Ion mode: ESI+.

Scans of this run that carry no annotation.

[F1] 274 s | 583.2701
167.102   16, 173.116   13, 177.117   19, 209.058   9, 211.100   12, 227.127   11, 338.195   16, 391.168   11, 395.164   9, 396.192   11, 438.262   11, 439.197   9, 580.346   25, 581.007   10, 581.292   26, 581.325   35, 581.373   18, 583.273   100

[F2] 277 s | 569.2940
117.094   4, 177.110   4, 209.079   3, 245.136   4, 263.084   4, 319.186   3, 335.185   3, 362.170   3, 381.186   7, 395.207   3, 409.180   3, 409.220   6, 548.748   4, 566.336   8, 566.370   10, 567.310   12, 567.375   7, 569.293   100

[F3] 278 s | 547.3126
125.099   45, 171.101   39, 175.101   23, 189.110   29, 227.129   68, 245.141   42, 341.195   47, 359.208   31, 373.229   35, 387.199   27, 387.230   32, 388.202   23, 511.285   25, 529.295   100, 530.304   30, 544.319   38, 545.298   31, 545.345   68

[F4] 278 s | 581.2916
93.069   9, 125.098   8, 205.122   8, 241.072   9, 283.151   15, 335.221   14, 349.197   9, 363.221   9, 393.205   8, 395.204   8, 406.189   7, 447.266   8, 463.271   10, 465.266   8, 578.342   20, 578.847   7, 579.347   73, 581.297   100

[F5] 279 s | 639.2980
101.056   9, 133.087   12, 153.087   10, 155.097   11, 230.141   9, 335.215   9, 451.200   13, 471.270   9, 597.536   9, 601.344   12, 621.354   12, 623.336   10, 635.364   11, 636.378   23, 637.305   16, 637.336   17, 637.383   28, 639.300   100

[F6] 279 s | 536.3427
104.105   16, 115.076   14, 121.060   13, 124.996   12, 133.088   16, 177.113   17, 184.074   100, 191.134   12, 245.138   18, 277.177   12, 345.220   11, 373.222   12, 393.220   12, 517.316   12, 518.323   92, 519.340   24, 533.306   58, 534.305   33

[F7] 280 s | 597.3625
115.076   15, 133.083   14, 135.080   14, 148.078   16, 149.100   17, 159.120   15, 211.129   18, 221.140   15, 245.140   17, 290.128   14, 353.232   15, 377.127   17, 385.249   14, 479.178   16, 594.335   47, 595.266   38, 595.342   100, 597.364   91

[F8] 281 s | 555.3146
133.088   9, 177.112   4, 184.073   4, 189.135   6, 209.123   4, 302.160   4, 367.209   9, 381.231   9, 383.231   4, 394.193   5, 395.206   14, 409.214   10, 539.365   5, 552.264   4, 552.329   4, 553.281   6, 553.328   8, 555.311   100

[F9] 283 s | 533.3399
89.059   48, 125.095   32, 133.086   46, 153.092   31, 184.073   100, 189.117   26, 227.128   24, 245.143   34, 272.179   21, 345.233   33, 359.246   28, 373.223   34, 515.325   42, 518.329   49, 530.286   24, 531.288   67, 531.323   47, 531.359   47

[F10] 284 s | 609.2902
115.076   5, 189.106   4, 209.079   7, 227.119   6, 239.137   4, 267.159   4, 269.150   5, 293.210   4, 338.230   5, 367.240   4, 421.192   6, 435.206   7, 591.283   4, 606.323   4, 606.396   7, 607.301   8, 607.339   13, 609.287   100

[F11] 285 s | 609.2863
115.075   5, 133.086   11, 175.106   6, 191.133   5, 203.152   5, 209.076   5, 211.097   6, 227.125   5, 245.066   4, 387.245   5, 421.182   6, 423.199   6, 435.202   7, 605.823   5, 606.399   9, 607.314   13, 607.361   15, 609.288   100

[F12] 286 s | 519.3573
143.107   19, 165.088   17, 191.105   22, 201.123   19, 207.140   16, 269.138   23, 359.242   51, 360.259   15, 385.691   15, 388.199   19, 435.242   16, 499.303   21, 501.329   55, 508.656   15, 516.269   15, 516.309   26, 517.279   81, 517.315   100
